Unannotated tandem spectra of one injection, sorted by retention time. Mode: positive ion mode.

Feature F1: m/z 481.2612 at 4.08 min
- 133.0674 | 9
- 133.0847 | 8
- 136.0827 | 6
- 156.0105 | 6
- 156.0751 | 5
- 171.0130 | 6
- 177.1124 | 5
- 194.8836 | 5
- 202.0259 | 6
- 231.0525 | 6
- 232.1062 | 5
- 239.0884 | 3
- 244.9979 | 7
- 245.0474 | 10
- 261.9919 | 8
- 271.0535 | 6
- 279.8614 | 4
- 288.0901 | 7
- 303.9672 | 6
- 305.1899 | 3
- 312.9593 | 5
- 326.9673 | 8
- 340.7990 | 7
- 344.0864 | 5
- 354.0817 | 7
- 357.1527 | 7
- 366.1434 | 8
- 367.1268 | 3
- 380.9785 | 7
- 409.0917 | 9
- 414.1296 | 7
- 435.9010 | 8
- 459.9786 | 4
- 476.1716 | 5
- 478.1652 | 3
- 481.2605 | 100

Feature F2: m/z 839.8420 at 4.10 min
- 115.0487 | 3
- 168.0668 | 3
- 175.1112 | 4
- 189.0862 | 5
- 199.0727 | 3
- 203.1056 | 3
- 217.0831 | 8
- 226.1248 | 4
- 227.0692 | 3
- 281.0604 | 4
- 297.0507 | 5
- 297.1212 | 3
- 300.1165 | 5
- 333.0532 | 3
- 347.0834 | 3
- 383.1654 | 3
- 392.1321 | 3
- 394.1092 | 3
- 427.1577 | 4
- 438.1287 | 3
- 475.1896 | 3
- 559.2418 | 3
- 561.2311 | 3
- 571.7270 | 4
- 645.2496 | 4
- 652.2689 | 3
- 686.7786 | 3
- 714.2351 | 3
- 773.3184 | 4
- 820.8691 | 4
- 821.3864 | 3
- 831.8551 | 4
- 832.8414 | 6
- 833.3533 | 3
- 836.0253 | 3
- 839.8422 | 100

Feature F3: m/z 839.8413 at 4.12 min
- 84.0476 | 6
- 129.1030 | 14
- 175.1083 | 6
- 217.0860 | 10
- 265.9675 | 6
- 269.0923 | 5
- 301.1263 | 7
- 321.0395 | 5
- 324.8537 | 7
- 347.1267 | 7
- 360.1432 | 7
- 370.9894 | 7
- 383.1093 | 6
- 434.1866 | 5
- 455.0743 | 5
- 466.6997 | 7
- 479.1699 | 5
- 495.0152 | 7
- 509.7113 | 6
- 515.4604 | 6
- 521.1851 | 5
- 548.1099 | 6
- 559.2399 | 10
- 561.2093 | 7
- 584.1749 | 6
- 616.7568 | 7
- 657.5494 | 6
- 717.3643 | 7
- 754.3564 | 6
- 759.2850 | 6
- 790.3050 | 6
- 831.3423 | 10
- 832.8340 | 9
- 833.8384 | 6
- 837.0308 | 7
- 839.8404 | 100

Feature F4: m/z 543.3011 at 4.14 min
- 87.0455 | 37
- 89.0606 | 79
- 111.0420 | 12
- 118.0893 | 7
- 125.0566 | 9
- 133.0857 | 34
- 155.0702 | 46
- 173.0808 | 11
- 175.1108 | 9
- 177.1137 | 10
- 195.0983 | 7
- 218.0843 | 7
- 244.1283 | 9
- 247.1374 | 7
- 247.9301 | 6
- 250.9173 | 7
- 261.1358 | 12
- 271.0711 | 6
- 271.9561 | 6
- 287.0589 | 9
- 287.1475 | 11
- 288.1560 | 9
- 349.1871 | 12
- 386.9911 | 9
- 393.2113 | 8
- 433.9342 | 8
- 451.9903 | 7
- 455.2463 | 8
- 498.4865 | 44
- 499.0058 | 9
- 499.3012 | 10
- 505.9225 | 7
- 507.5014 | 30
- 507.9979 | 13
- 510.5099 | 9
- 543.2986 | 100

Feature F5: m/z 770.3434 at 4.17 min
- 86.0982 | 22
- 116.0543 | 21
- 127.0509 | 35
- 172.0697 | 21
- 175.1112 | 22
- 184.9909 | 22
- 189.0905 | 40
- 190.0880 | 24
- 217.0858 | 54
- 233.0442 | 24
- 285.1201 | 21
- 289.1497 | 52
- 296.9395 | 23
- 349.8463 | 21
- 353.9952 | 21
- 418.2011 | 25
- 448.0076 | 28
- 457.4542 | 22
- 500.9526 | 22
- 505.2211 | 40
- 536.8392 | 22
- 548.0664 | 24
- 549.2647 | 25
- 559.3854 | 21
- 560.5670 | 30
- 617.7616 | 25
- 618.2537 | 30
- 618.3002 | 30
- 619.3230 | 27
- 681.9572 | 27
- 683.3008 | 24
- 711.8064 | 34
- 712.2928 | 38
- 712.8212 | 22
- 747.8502 | 37
- 770.3423 | 100

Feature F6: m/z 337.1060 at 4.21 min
- 85.0297 | 13
- 114.9759 | 11
- 125.0611 | 10
- 130.0703 | 10
- 136.9334 | 8
- 151.9813 | 15
- 154.9503 | 8
- 170.9971 | 6
- 179.9778 | 9
- 184.9414 | 9
- 187.0750 | 8
- 189.0437 | 11
- 192.9008 | 10
- 193.1373 | 13
- 206.0384 | 10
- 219.0703 | 9
- 223.0048 | 12
- 225.9785 | 6
- 229.0547 | 10
- 237.0785 | 9
- 241.1297 | 14
- 246.9187 | 11
- 247.0896 | 11
- 248.0152 | 9
- 248.0714 | 8
- 269.0340 | 8
- 276.9496 | 14
- 284.9722 | 11
- 293.0179 | 11
- 295.1078 | 10
- 300.0628 | 13
- 310.0721 | 12
- 313.2098 | 11
- 326.9178 | 15
- 327.1125 | 10
- 337.1071 | 100

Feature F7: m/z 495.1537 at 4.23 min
- 145.0544 | 7
- 156.0431 | 5
- 159.0866 | 5
- 160.0749 | 9
- 161.0786 | 9
- 162.0216 | 13
- 173.0515 | 6
- 176.1189 | 5
- 179.0516 | 15
- 188.0715 | 45
- 189.0748 | 15
- 211.1428 | 7
- 233.0619 | 5
- 251.1236 | 7
- 253.1159 | 6
- 254.9498 | 6
- 269.0985 | 5
- 275.0269 | 6
- 284.0631 | 6
- 291.0654 | 7
- 308.0908 | 100
- 309.1612 | 6
- 312.1094 | 6
- 313.1569 | 5
- 314.8916 | 7
- 334.0515 | 7
- 336.2647 | 6
- 351.0789 | 6
- 354.9875 | 6
- 364.9014 | 5
- 368.9013 | 6
- 401.1393 | 5
- 402.9721 | 7
- 404.9955 | 6
- 423.0486 | 7
- 479.1598 | 6

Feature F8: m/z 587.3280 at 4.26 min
- 87.0450 | 18
- 89.0613 | 26
- 99.0466 | 10
- 133.0878 | 32
- 137.0629 | 8
- 151.0994 | 17
- 155.0709 | 56
- 177.1119 | 20
- 195.1082 | 8
- 199.1090 | 8
- 200.1031 | 8
- 205.0813 | 8
- 211.8766 | 8
- 221.1382 | 9
- 239.1454 | 8
- 259.1294 | 8
- 261.1317 | 14
- 305.1615 | 25
- 322.9638 | 8
- 331.0615 | 8
- 349.1857 | 12
- 350.1891 | 11
- 366.1033 | 12
- 418.8162 | 8
- 435.8887 | 11
- 455.9712 | 9
- 456.6611 | 8
- 466.2449 | 8
- 532.0980 | 10
- 543.2984 | 21
- 545.0498 | 8
- 569.3096 | 9
- 574.2953 | 8
- 575.2142 | 13
- 585.2884 | 64
- 587.3255 | 100

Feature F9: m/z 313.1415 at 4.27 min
- 117.0401 | 11
- 120.9979 | 9
- 123.0394 | 7
- 124.9714 | 9
- 133.0068 | 11
- 134.9892 | 7
- 141.1491 | 9
- 145.0101 | 9
- 149.0589 | 31
- 167.1023 | 7
- 176.9705 | 11
- 178.0772 | 14
- 183.0673 | 16
- 189.0440 | 11
- 192.1498 | 5
- 192.9971 | 8
- 206.0384 | 6
- 207.0553 | 10
- 207.1021 | 11
- 213.0167 | 7
- 215.0626 | 8
- 218.8774 | 12
- 220.1734 | 8
- 223.8822 | 10
- 239.1472 | 10
- 271.2661 | 8
- 274.0149 | 14
- 282.0776 | 7
- 289.9497 | 7
- 290.0689 | 8
- 291.0067 | 9
- 291.1550 | 6
- 293.1537 | 8
- 311.0734 | 6
- 311.1805 | 15
- 313.1394 | 100

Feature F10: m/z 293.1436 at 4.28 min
- 85.0657 | 2
- 102.0932 | 2
- 115.0540 | 2
- 126.0465 | 3
- 127.0091 | 2
- 128.9870 | 2
- 145.0203 | 6
- 151.1534 | 2
- 160.0762 | 2
- 161.0797 | 2
- 166.0938 | 2
- 182.9068 | 2
- 184.8335 | 2
- 189.0466 | 4
- 193.1681 | 3
- 196.0874 | 3
- 200.1441 | 2
- 203.0709 | 2
- 203.9621 | 2
- 205.0398 | 1
- 207.0573 | 2
- 211.0464 | 2
- 219.0382 | 2
- 223.0078 | 2
- 227.1084 | 5
- 233.0688 | 4
- 234.0713 | 2
- 238.0555 | 2
- 247.0310 | 2
- 251.0804 | 2
- 251.9828 | 3
- 252.9766 | 2
- 258.9657 | 2
- 271.1293 | 6
- 277.0976 | 8
- 293.1437 | 100

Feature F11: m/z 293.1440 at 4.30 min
- 96.9342 | 4
- 100.9893 | 4
- 106.0344 | 5
- 116.0464 | 2
- 151.1070 | 5
- 151.9773 | 9
- 158.0693 | 5
- 160.0725 | 3
- 173.1216 | 10
- 177.1252 | 6
- 181.1579 | 5
- 182.0910 | 7
- 183.0183 | 3
- 191.0730 | 4
- 193.1284 | 8
- 194.9362 | 6
- 207.0537 | 4
- 208.0433 | 6
- 225.0040 | 4
- 231.0767 | 6
- 231.1491 | 6
- 236.8317 | 6
- 237.0865 | 7
- 240.9372 | 7
- 248.1677 | 7
- 249.1138 | 5
- 251.0249 | 8
- 256.9734 | 7
- 256.9924 | 6
- 269.0186 | 6
- 270.8661 | 4
- 271.1045 | 4
- 276.1253 | 10
- 277.0901 | 10
- 293.1420 | 100

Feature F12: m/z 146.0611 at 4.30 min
- 84.9605 | 4
- 85.0297 | 10
- 103.9570 | 26
- 104.0094 | 6
- 117.9344 | 9
- 118.0670 | 100
- 119.0694 | 7
- 121.0314 | 7
- 121.9659 | 70
- 122.0187 | 6
- 122.9684 | 10
- 123.0395 | 8
- 123.9355 | 6
- 123.9634 | 7
- 125.0225 | 8
- 131.0221 | 9
- 131.9639 | 25
- 133.9579 | 19
- 134.9441 | 8
- 146.0610 | 98

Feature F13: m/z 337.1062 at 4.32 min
- 84.0809 | 12
- 89.0586 | 15
- 105.0345 | 8
- 111.0483 | 9
- 128.0460 | 11
- 131.0505 | 9
- 145.0158 | 8
- 161.0967 | 9
- 169.0926 | 10
- 187.0295 | 10
- 188.0724 | 40
- 197.0215 | 10
- 233.1569 | 8
- 247.0576 | 8
- 248.0356 | 8
- 248.0687 | 10
- 248.9788 | 10
- 250.0722 | 9
- 255.0269 | 8
- 255.0557 | 9
- 258.9538 | 9
- 260.0719 | 9
- 261.0871 | 11
- 263.0547 | 12
- 277.0610 | 8
- 277.0908 | 11
- 279.0310 | 11
- 291.1386 | 12
- 303.1478 | 9
- 305.1156 | 8
- 312.1190 | 12
- 319.2057 | 9
- 329.1327 | 9
- 334.9324 | 11
- 335.1526 | 98
- 337.1057 | 100

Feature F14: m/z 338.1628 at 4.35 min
- 100.0517 | 2
- 129.0551 | 3
- 131.0007 | 2
- 139.0068 | 3
- 144.0788 | 2
- 144.9935 | 2
- 153.0874 | 4
- 156.0448 | 3
- 168.0133 | 3
- 173.0809 | 2
- 179.1162 | 2
- 185.0215 | 3
- 193.0829 | 2
- 197.1082 | 3
- 206.8868 | 2
- 208.0966 | 6
- 212.1388 | 3
- 217.0307 | 3
- 219.0762 | 3
- 226.0584 | 3
- 229.0157 | 4
- 245.0789 | 3
- 246.1339 | 3
- 249.0899 | 2
- 275.0984 | 2
- 279.0990 | 2
- 281.1068 | 4
- 282.0920 | 2
- 287.0111 | 2
- 288.1502 | 3
- 295.0661 | 2
- 309.0969 | 3
- 313.1970 | 2
- 327.6726 | 5
- 336.1645 | 4
- 338.1632 | 100

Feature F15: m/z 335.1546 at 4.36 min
- 98.9745 | 3
- 126.0225 | 3
- 133.0795 | 3
- 143.0040 | 4
- 143.0269 | 3
- 145.0192 | 4
- 148.0593 | 3
- 161.0637 | 5
- 163.0277 | 7
- 171.0228 | 4
- 183.0772 | 3
- 183.0907 | 3
- 189.0355 | 13
- 190.0386 | 4
- 193.0353 | 3
- 203.0731 | 6
- 204.0638 | 3
- 204.0805 | 3
- 207.0520 | 6
- 217.0300 | 3
- 225.0918 | 3
- 233.0707 | 5
- 248.9993 | 3
- 253.1392 | 3
- 269.1154 | 4
- 275.8905 | 3
- 277.0950 | 8
- 282.1339 | 3
- 291.1228 | 7
- 292.1203 | 3
- 301.9904 | 3
- 303.1391 | 3
- 313.1392 | 12
- 321.8636 | 3
- 331.1788 | 3
- 335.1545 | 100

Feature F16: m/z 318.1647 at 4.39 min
- 107.0849 | 4
- 108.9970 | 3
- 116.0478 | 3
- 117.0658 | 4
- 119.0163 | 3
- 120.9661 | 4
- 126.0210 | 3
- 132.1020 | 3
- 133.0892 | 2
- 136.9290 | 7
- 150.9701 | 4
- 154.0834 | 2
- 155.0873 | 6
- 160.9912 | 3
- 170.1260 | 4
- 182.9923 | 2
- 184.9402 | 3
- 189.0468 | 5
- 199.1115 | 3
- 228.9804 | 3
- 230.0838 | 4
- 235.9880 | 6
- 241.0980 | 3
- 243.9270 | 3
- 245.9784 | 3
- 246.9877 | 8
- 248.9875 | 4
- 249.0543 | 3
- 255.0358 | 3
- 258.1434 | 4
- 268.0502 | 5
- 270.9230 | 4
- 298.0471 | 4
- 299.0515 | 5
- 301.1328 | 3
- 318.1651 | 100

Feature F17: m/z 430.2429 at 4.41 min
- 86.0952 | 19
- 112.9231 | 9
- 115.0402 | 12
- 116.9856 | 11
- 156.0656 | 11
- 159.0673 | 29
- 161.0912 | 14
- 175.0942 | 10
- 176.0934 | 13
- 184.0969 | 12
- 193.0918 | 10
- 216.1247 | 92
- 217.1037 | 13
- 217.1275 | 13
- 219.0923 | 9
- 222.8727 | 9
- 244.0834 | 10
- 257.0854 | 10
- 260.0189 | 15
- 280.9919 | 9
- 317.7834 | 14
- 318.6713 | 15
- 322.1632 | 10
- 326.9320 | 9
- 340.0125 | 15
- 349.0606 | 14
- 351.0208 | 10
- 352.9348 | 11
- 361.1950 | 9
- 365.1076 | 14
- 378.9993 | 13
- 399.8956 | 11
- 401.9862 | 11
- 410.1749 | 14
- 424.2365 | 11
- 430.2425 | 100

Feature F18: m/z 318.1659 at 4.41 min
- 85.0284 | 17
- 111.0434 | 23
- 112.0508 | 21
- 122.1039 | 23
- 125.0212 | 18
- 129.0529 | 17
- 129.9816 | 22
- 132.0014 | 17
- 135.0822 | 18
- 145.0293 | 17
- 147.1147 | 19
- 150.0657 | 34
- 155.0720 | 20
- 157.0524 | 22
- 165.0742 | 33
- 177.0801 | 19
- 177.9737 | 23
- 179.0366 | 17
- 182.0862 | 18
- 197.0126 | 19
- 199.2369 | 18
- 212.0959 | 25
- 213.0674 | 18
- 213.1013 | 17
- 231.0716 | 19
- 241.1418 | 17
- 242.1060 | 24
- 244.9850 | 30
- 246.9900 | 36
- 247.0320 | 21
- 256.1139 | 19
- 283.1092 | 32
- 294.9237 | 18
- 298.2269 | 17
- 301.1177 | 40
- 318.1650 | 100

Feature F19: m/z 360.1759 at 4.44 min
- 89.0593 | 3
- 113.0662 | 1
- 128.9833 | 1
- 133.0833 | 2
- 166.0944 | 1
- 170.0537 | 1
- 174.0874 | 1
- 177.1148 | 1
- 207.0514 | 1
- 207.9770 | 1
- 208.0977 | 2
- 224.9983 | 1
- 229.0610 | 1
- 230.1182 | 1
- 233.0682 | 1
- 239.1084 | 1
- 244.1696 | 1
- 283.1743 | 1
- 284.0348 | 1
- 293.0469 | 1
- 301.0887 | 1
- 321.1345 | 1
- 327.6784 | 1
- 337.1732 | 1
- 348.1797 | 1
- 350.6855 | 1
- 357.6649 | 2
- 358.1679 | 5
- 358.6747 | 2
- 360.1749 | 100

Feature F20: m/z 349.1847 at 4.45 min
- 87.0463 | 7
- 89.0598 | 100
- 90.0613 | 7
- 99.0458 | 29
- 111.0458 | 19
- 133.0860 | 33
- 137.1628 | 7
- 144.0778 | 12
- 164.0742 | 19
- 166.0899 | 12
- 174.0715 | 8
- 177.1179 | 7
- 186.0903 | 6
- 188.1011 | 9
- 195.1208 | 7
- 199.0937 | 8
- 205.0389 | 6
- 208.1030 | 34
- 230.1139 | 30
- 243.1270 | 7
- 252.1311 | 28
- 261.1292 | 7
- 274.1404 | 8
- 283.1656 | 9
- 287.1453 | 18
- 289.0569 | 7
- 291.1237 | 8
- 303.1423 | 18
- 304.1285 | 6
- 305.1654 | 14
- 327.9347 | 7
- 331.1736 | 16
- 338.1949 | 8
- 343.0638 | 9
- 347.1644 | 29
- 349.1833 | 18

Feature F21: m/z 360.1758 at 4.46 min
- 85.0354 | 2
- 90.0626 | 1
- 99.0461 | 1
- 100.0508 | 2
- 113.0599 | 1
- 122.0697 | 1
- 129.0580 | 2
- 145.0280 | 1
- 147.0491 | 1
- 157.0857 | 1
- 160.0718 | 1
- 171.1023 | 2
- 190.0150 | 1
- 199.0258 | 1
- 199.1009 | 2
- 207.0503 | 1
- 219.0817 | 1
- 230.1133 | 2
- 241.0305 | 1
- 254.0287 | 1
- 254.1610 | 1
- 264.9929 | 1
- 303.1385 | 2
- 313.1364 | 1
- 317.1790 | 1
- 319.1877 | 2
- 334.8628 | 2
- 336.8861 | 1
- 337.1693 | 1
- 342.1984 | 1
- 353.8527 | 1
- 358.1678 | 7
- 360.1749 | 100

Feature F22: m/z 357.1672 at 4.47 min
- 89.0600 | 15
- 99.0464 | 5
- 102.0700 | 5
- 125.0597 | 5
- 133.0231 | 5
- 133.0866 | 21
- 144.0407 | 4
- 144.0643 | 4
- 154.0839 | 5
- 161.0653 | 12
- 163.0273 | 10
- 175.0923 | 5
- 181.0869 | 5
- 182.0705 | 4
- 183.0833 | 5
- 183.1126 | 4
- 189.0459 | 16
- 191.0892 | 4
- 208.1097 | 5
- 209.9088 | 5
- 219.0741 | 4
- 230.1176 | 5
- 233.0735 | 4
- 238.0981 | 11
- 251.0804 | 6
- 252.1243 | 4
- 253.0776 | 4
- 259.1105 | 4
- 277.0395 | 6
- 300.9026 | 4
- 332.2223 | 6
- 335.6517 | 8
- 338.1885 | 5
- 349.1814 | 4
- 357.1684 | 100

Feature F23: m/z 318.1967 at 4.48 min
- 80.0551 | 17
- 87.0415 | 7
- 89.0609 | 100
- 90.0667 | 5
- 102.0683 | 35
- 107.0718 | 4
- 111.0763 | 8
- 120.0781 | 4
- 124.0807 | 27
- 126.0928 | 4
- 132.0759 | 3
- 133.0877 | 67
- 134.0918 | 4
- 155.1008 | 23
- 177.1137 | 33
- 188.0709 | 9
- 198.0498 | 3
- 199.1251 | 5

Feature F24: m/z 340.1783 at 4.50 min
- 89.0625 | 4
- 99.0452 | 3
- 120.9880 | 4
- 136.9292 | 3
- 138.0659 | 5
- 174.0438 | 2
- 184.9540 | 5
- 193.0133 | 3
- 196.9956 | 3
- 201.0826 | 3
- 201.9604 | 5
- 202.8415 | 3
- 225.0806 | 2
- 226.2503 | 3
- 229.1964 | 2
- 233.1400 | 3
- 238.0567 | 3
- 239.1072 | 4
- 239.1321 | 3
- 246.9883 | 2
- 247.0945 | 3
- 248.9308 | 3
- 249.1069 | 3
- 250.8248 | 3
- 251.0281 | 2
- 251.1165 | 3
- 268.9607 | 3
- 299.0296 | 2
- 305.1285 | 3
- 310.8868 | 2
- 318.1494 | 3
- 323.0650 | 3
- 326.9742 | 3
- 329.2424 | 3
- 338.1727 | 4
- 340.1783 | 100

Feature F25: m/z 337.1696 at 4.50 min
- 80.0549 | 6
- 89.0592 | 4
- 95.0493 | 4
- 99.0441 | 4
- 103.0399 | 3
- 114.9558 | 4
- 133.0889 | 10
- 144.0785 | 7
- 145.0182 | 7
- 156.0772 | 4
- 166.0896 | 5
- 170.1062 | 3
- 173.0798 | 3
- 188.1024 | 5
- 201.0689 | 3
- 201.9193 | 3
- 207.0531 | 4
- 227.0964 | 3
- 233.0700 | 8
- 236.9329 | 4
- 240.1104 | 7
- 241.9689 | 5
- 262.1237 | 3
- 265.0796 | 5
- 274.9489 | 3
- 277.0858 | 3
- 286.9436 | 3
- 290.9055 | 4
- 290.9794 | 4
- 318.8544 | 4
- 321.1243 | 5
- 331.0615 | 4
- 331.2089 | 4
- 335.0135 | 6
- 335.1567 | 11
- 337.1721 | 100

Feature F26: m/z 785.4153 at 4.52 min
- 99.0436 | 2
- 133.0871 | 2
- 218.0990 | 1
- 221.1147 | 2
- 254.9524 | 1
- 265.1611 | 2
- 303.9107 | 2
- 321.1476 | 2
- 324.1619 | 1
- 329.0023 | 2
- 367.0191 | 3
- 367.1988 | 2
- 379.8926 | 2
- 382.0524 | 2
- 382.9836 | 2
- 385.1241 | 1
- 393.2035 | 2
- 395.1146 | 3
- 415.1954 | 1
- 437.2480 | 1
- 454.8633 | 1
- 479.0396 | 2
- 528.5722 | 2
- 535.3099 | 2
- 547.1063 | 2
- 586.9468 | 2
- 611.4108 | 1
- 614.8191 | 2
- 641.5966 | 2
- 697.3591 | 2
- 698.8567 | 2
- 717.3928 | 2
- 766.3165 | 2
- 781.4505 | 4
- 783.3846 | 2
- 785.4152 | 100

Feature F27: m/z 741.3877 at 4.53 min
- 89.0606 | 1
- 720.4083 | 1
- 721.4151 | 1
- 737.4352 | 1
- 738.4340 | 1
- 741.3873 | 100

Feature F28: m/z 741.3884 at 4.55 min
- 89.0624 | 1
- 720.4028 | 1
- 721.4153 | 1
- 737.4287 | 1
- 738.4527 | 1
- 741.3879 | 100

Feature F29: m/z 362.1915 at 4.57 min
- 81.0354 | 1
- 87.0468 | 2
- 89.0608 | 11
- 90.0621 | 1
- 111.0443 | 1
- 133.0877 | 3
- 134.0885 | 1
- 144.0780 | 3
- 144.8903 | 1
- 152.0590 | 1
- 163.0293 | 1
- 166.0905 | 2
- 167.0924 | 1
- 177.1102 | 1
- 188.1022 | 4
- 189.0455 | 1
- 190.0792 | 1
- 193.9576 | 1
- 205.0939 | 1
- 207.0572 | 1
- 210.1138 | 2
- 219.1137 | 1
- 259.0984 | 1
- 262.1213 | 1
- 277.0985 | 2
- 281.0780 | 1
- 301.8652 | 1
- 338.1730 | 1
- 359.6840 | 2
- 359.8634 | 1
- 360.1815 | 4
- 362.1919 | 100

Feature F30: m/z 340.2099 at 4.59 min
- 80.0555 | 19
- 87.0466 | 7
- 89.0615 | 100
- 90.0646 | 6
- 102.0689 | 18
- 103.0717 | 6
- 107.0516 | 4
- 110.0748 | 4
- 123.0463 | 3
- 124.0823 | 27
- 133.0876 | 69
- 134.0909 | 6
- 135.0996 | 4
- 143.0277 | 4
- 148.1078 | 4
- 155.1002 | 26
- 164.1092 | 5
- 165.0007 | 5
- 177.1104 | 16
- 178.1107 | 4
- 207.0340 | 3
- 209.0260 | 5
- 210.9843 | 4
- 218.9972 | 7
- 226.1218 | 4
- 234.1873 | 4
- 238.0817 | 4
- 242.9993 | 5
- 243.1593 | 3
- 263.0269 | 4
- 264.0196 | 3
- 282.9856 | 5
- 294.0409 | 3
- 299.3050 | 4
- 338.1136 | 4
- 338.1681 | 8

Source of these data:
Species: Mus musculus
Acquired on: maXis 4G
Preparation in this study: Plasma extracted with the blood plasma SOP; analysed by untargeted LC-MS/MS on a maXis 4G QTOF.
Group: specific-pathogen-free mouse
Data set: Nobel twin study blood plasma
MassIVE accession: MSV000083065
